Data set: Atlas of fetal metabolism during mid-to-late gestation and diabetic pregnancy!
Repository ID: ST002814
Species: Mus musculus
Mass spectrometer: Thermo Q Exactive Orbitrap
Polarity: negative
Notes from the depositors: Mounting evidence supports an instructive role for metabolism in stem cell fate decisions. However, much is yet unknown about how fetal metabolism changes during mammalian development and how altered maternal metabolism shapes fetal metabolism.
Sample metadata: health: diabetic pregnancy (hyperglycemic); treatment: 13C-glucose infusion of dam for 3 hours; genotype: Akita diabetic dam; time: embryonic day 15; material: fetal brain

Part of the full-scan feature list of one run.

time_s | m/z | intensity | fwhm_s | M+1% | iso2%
561 | 346.9467 | 1.1e5 | 22 | - | -
561 | 182.0116 | 8.1e4 | 25 | - | -
561 | 206.9349 | 7.1e4 | 25 | - | -
561 | 207.0238 | 6.5e4 | 22 | - | -
561 | 290.1182 | 5.8e4 | 16 | - | -
561 | 228.9957 | 5.1e4 | 16 | - | -
561 | 304.9813 | 4.7e4 | 18 | - | -
561 | 120.5120 | 4.4e4 | 15 | - | -
561 | 522.0386 | 3.9e4 | 12 | - | -
561 | 207.0218 | 3.8e4 | 16 | - | -
561 | 364.9571 | 3.8e4 | 22 | - | -
561 | 145.0492 | 3.4e4 | 529 | - | -
561 | 309.1568 | 2.3e4 | 12 | - | -
561 | 115.0491 | 1.8e4 | 31 | - | -
564 | 293.9684 | 2.6e5 | 22 | - | -
564 | 282.0196 | 2.0e5 | 18 | - | -
564 | 282.5213 | 1.2e5 | 18 | - | -
564 | 307.1503 | 1.2e5 | 22 | - | -
564 | 135.0110 | 1.2e5 | 41 | - | -
564 | 134.9865 | 1.1e5 | 41 | - | -
564 | 182.9350 | 1.1e5 | 35 | - | -
564 | 283.0227 | 9.1e4 | 15 | - | -
564 | 283.5246 | 8.3e4 | 18 | 55 | -
564 | 195.9603 | 8.2e4 | 22 | - | -
564 | 285.0298 | 6.6e4 | 15 | - | -
564 | 206.9801 | 6.3e4 | 25 | - | -
564 | 152.9849 | 6.0e4 | 31 | - | -
564 | 207.0911 | 4.6e4 | 35 | - | -
564 | 308.1537 | 4.3e4 | 18 | - | -
564 | 184.9318 | 3.7e4 | 63 | - | -
564 | 587.0282 | 3.7e4 | 15 | - | -
564 | 284.5279 | 3.5e4 | 16 | - | -
564 | 313.9551 | 3.1e4 | 18 | - | -
564 | 486.0309 | 2.8e4 | 12 | - | -
564 | 123.9905 | 2.6e4 | 16 | - | -
564 | 94.9690 | 2.4e4 | 60 | - | -
568 | 425.0794 | 1.2e5 | 19 | - | -
568 | 338.9876 | 7.7e4 | 22 | - | -
568 | 392.9904 | 7.7e4 | 12 | - | -
568 | 371.9453 | 7.4e4 | 22 | - | -
568 | 310.9876 | 5.4e4 | 38 | - | -
568 | 313.1706 | 5.3e4 | 31 | - | -
568 | 723.9102 | 4.9e4 | 25 | - | -
568 | 353.9351 | 4.1e4 | 22 | - | -
568 | 665.2131 | 3.6e4 | 22 | - | -
568 | 106.9793 | 3.3e4 | 16 | - | -
568 | 491.0450 | 2.4e4 | 12 | - | -
571 | 603.9638 | 2.6e5 | 22 | 13 | -
571 | 196.0199 | 9.1e4 | 19 | - | -
571 | 449.0323 | 9.0e4 | 19 | - | -
571 | 79.9555 | 8.8e4 | 28 | - | -
571 | 196.0630 | 6.2e4 | 25 | - | -
571 | 576.9478 | 5.6e4 | 22 | - | -
571 | 196.9901 | 5.0e4 | 22 | - | -
571 | 176.0187 | 3.9e4 | 19 | - | -
571 | 388.0188 | 3.8e4 | 12 | - | -
571 | 97.4910 | 3.6e4 | 16 | - | -
571 | 124.0204 | 3.1e4 | 12 | - | -
571 | 641.9111 | 2.9e4 | 28 | - | -
571 | 438.0098 | 2.6e4 | 12 | - | -
571 | 149.9852 | 2.1e4 | 12 | - | -
573 | 625.9317 | 1.5e5 | 25 | 36 | 22
573 | 511.0032 | 1.3e5 | 22 | - | -
573 | 500.9707 | 1.2e5 | 22 | - | -
573 | 276.9801 | 1.2e5 | 22 | 29 | -
573 | 543.9331 | 1.2e5 | 22 | - | -
573 | 284.9775 | 1.2e5 | 22 | 23 | -
573 | 545.9666 | 1.1e5 | 19 | 30 | -
573 | 182.9557 | 9.5e4 | 87 | - | -
573 | 565.9593 | 9.0e4 | 19 | 43 | -
573 | 536.0675 | 8.0e4 | 19 | - | -
573 | 505.6817 | 6.4e4 | 25 | 139 | -
573 | 465.4740 | 5.3e4 | 13 | - | -
573 | 323.0278 | 5.1e4 | 22 | - | -
573 | 524.9597 | 4.8e4 | 13 | - | -
573 | 369.9561 | 4.4e4 | 22 | - | -
573 | 200.9925 | 4.4e4 | 16 | - | -
573 | 392.9024 | 4.2e4 | 19 | - | -
573 | 264.9795 | 3.8e4 | 22 | - | -
573 | 406.0312 | 3.7e4 | 47 | - | -
573 | 265.4814 | 3.5e4 | 19 | - | -
573 | 126.4976 | 3.5e4 | 19 | - | -
573 | 429.0305 | 3.2e4 | 19 | - | -
573 | 265.9834 | 3.2e4 | 22 | - | -
573 | 270.0283 | 2.8e4 | 31 | - | -
573 | 271.4634 | 2.7e4 | 19 | - | -
573 | 781.4561 | 2.6e4 | 13 | - | -
573 | 535.9468 | 2.6e4 | 19 | - | -
573 | 424.9761 | 2.5e4 | 22 | - | -
573 | 124.0423 | 2.0e4 | 19 | - | -
573 | 158.9187 | 2.0e4 | 12 | - | -
573 | 159.0651 | 1.9e4 | 465 | - | -
577 | 456.0206 | 2.4e5 | 16 | 29 | 19
577 | 134.0458 | 1.7e5 | 51 | - | -
577 | 183.0272 | 1.2e5 | 60 | - | -
577 | 570.9617 | 1.1e5 | 25 | 21 | -
577 | 506.2914 | 8.6e4 | 16 | - | -
577 | 549.9363 | 7.2e4 | 35 | 35 | -
577 | 135.0233 | 6.4e4 | 47 | - | -
577 | 480.9699 | 6.1e4 | 16 | - | -
577 | 459.0314 | 5.4e4 | 13 | - | -
577 | 528.4574 | 5.0e4 | 19 | - | -
577 | 185.0268 | 4.5e4 | 123 | - | -
577 | 462.0415 | 4.3e4 | 13 | - | -
577 | 346.0551 | 4.1e4 | 35 | - | -
577 | 407.0080 | 3.6e4 | 22 | - | -
577 | 308.9775 | 3.2e4 | 19 | - | -
577 | 264.9748 | 3.0e4 | 22 | - | -
577 | 200.0026 | 2.8e4 | 64 | - | -
577 | 175.0347 | 2.7e4 | 13 | - | -
577 | 260.8591 | 2.6e4 | 19 | - | -
577 | 772.0355 | 2.3e4 | 13 | - | -
577 | 561.9439 | 2.0e4 | 16 | - | -
577 | 587.9365 | 1.9e4 | 19 | - | -
580 | 282.0282 | 2.5e5 | 22 | - | -
580 | 467.0431 | 2.2e5 | 16 | 40 | 29
580 | 254.9904 | 2.0e5 | 19 | - | -
580 | 296.0074 | 1.7e5 | 48 | - | -
580 | 519.0503 | 1.6e5 | 16 | 54 | -
580 | 766.0168 | 1.2e5 | 19 | 48 | 35
580 | 522.0600 | 1.0e5 | 13 | - | -
580 | 360.0085 | 9.8e4 | 16 | - | -
580 | 525.0704 | 8.8e4 | 13 | - | -
580 | 521.0567 | 8.6e4 | 13 | - | -
580 | 317.0981 | 8.0e4 | 16 | - | -
580 | 363.0187 | 7.9e4 | 19 | - | -
580 | 416.9648 | 7.1e4 | 16 | - | -
580 | 523.0645 | 6.3e4 | 13 | - | -
580 | 470.0521 | 6.0e4 | 16 | - | -
580 | 318.9997 | 5.9e4 | 16 | - | -
580 | 663.0232 | 5.8e4 | 16 | - | -
580 | 182.9959 | 4.8e4 | 107 | - | -
580 | 135.0477 | 4.7e4 | 41 | - | -
580 | 787.9914 | 4.6e4 | 16 | - | -
580 | 473.0625 | 4.3e4 | 16 | - | -
580 | 769.0257 | 4.0e4 | 16 | - | -
580 | 583.9641 | 4.0e4 | 25 | - | -
580 | 178.9021 | 3.9e4 | 54 | - | -
580 | 770.0280 | 3.9e4 | 16 | - | -
580 | 313.0341 | 3.8e4 | 32 | - | -
580 | 647.9143 | 3.5e4 | 32 | - | -
580 | 748.0536 | 3.2e4 | 19 | - | -
580 | 271.9992 | 3.0e4 | 16 | - | -
580 | 220.9823 | 2.8e4 | 13 | - | -
580 | 260.1244 | 2.4e4 | 19 | - | -
580 | 454.9750 | 2.3e4 | 13 | - | -
580 | 645.9211 | 2.1e4 | 25 | - | -
580 | 565.9148 | 2.0e4 | 22 | - | -
580 | 186.1126 | 2.0e4 | 79 | - | -
580 | 139.0056 | 1.8e4 | 58 | - | -
580 | 117.0543 | 1.8e4 | 99 | - | -
583 | 373.0992 | 4.7e4 | 16 | - | -
583 | 160.9607 | 4.5e4 | 19 | - | -
583 | 281.0035 | 4.2e4 | 19 | - | -
583 | 336.9991 | 4.0e4 | 19 | - | -
583 | 388.9646 | 4.0e4 | 41 | - | -
583 | 362.0152 | 2.9e4 | 13 | - | -
583 | 460.1789 | 2.3e4 | 13 | - | -
583 | 85.0029 | 2.0e4 | 25 | - | -
583 | 89.0413 | 1.7e4 | 508 | - | -
586 | 182.9376 | 8.8e4 | 39 | - | -
586 | 742.0667 | 6.7e4 | 23 | - | -
586 | 393.0065 | 5.3e4 | 16 | - | -
586 | 407.0522 | 4.4e4 | 19 | - | -
586 | 339.0353 | 4.4e4 | 35 | - | -
586 | 349.0530 | 4.3e4 | 26 | - | -
586 | 118.9971 | 4.2e4 | 52 | - | -
586 | 252.9235 | 2.9e4 | 23 | - | -
586 | 262.9622 | 2.4e4 | 26 | - | -
589 | 316.0333 | 1.9e5 | 19 | - | -
589 | 565.1179 | 1.8e5 | 16 | - | -
589 | 566.1216 | 1.6e5 | 16 | 51 | 29
589 | 569.1315 | 9.9e4 | 16 | - | -
589 | 274.1403 | 7.5e4 | 19 | - | -
589 | 184.9512 | 3.0e4 | 54 | - | -
589 | 149.0078 | 2.3e4 | 26 | - | -
589 | 341.1083 | 2.1e4 | 19 | - | -
593 | 461.0260 | 2.6e5 | 16 | 16 | -
593 | 443.0153 | 1.5e5 | 16 | 17 | 18
593 | 182.9547 | 9.5e4 | 98 | - | -
593 | 200.0552 | 5.4e4 | 16 | - | -
593 | 415.5196 | 5.2e4 | 13 | 33 | -
593 | 475.0856 | 5.1e4 | 19 | - | -
593 | 545.1485 | 5.0e4 | 16 | - | -
593 | 479.0361 | 4.9e4 | 16 | - | -
593 | 307.0961 | 4.8e4 | 22 | - | -
593 | 810.0777 | 4.7e4 | 13 | - | -
593 | 129.0418 | 4.6e4 | 16 | - | -
593 | 108.0365 | 4.0e4 | 16 | - | -
593 | 618.1079 | 2.7e4 | 16 | - | -
593 | 156.0289 | 2.4e4 | 16 | - | -
593 | 243.0622 | 2.3e4 | 22 | - | -
593 | 521.0186 | 1.9e4 | 13 | - | -
593 | 629.2732 | 1.8e4 | 13 | - | -
593 | 166.0649 | 1.8e4 | 419 | - | -
593 | 123.9007 | 1.7e4 | 56 | - | -
596 | 492.0849 | 1.3e5 | 16 | 19 | -
596 | 495.1091 | 1.3e5 | 19 | 21 | -
596 | 423.0412 | 1.0e5 | 16 | - | -
596 | 288.0829 | 9.3e4 | 22 | - | -
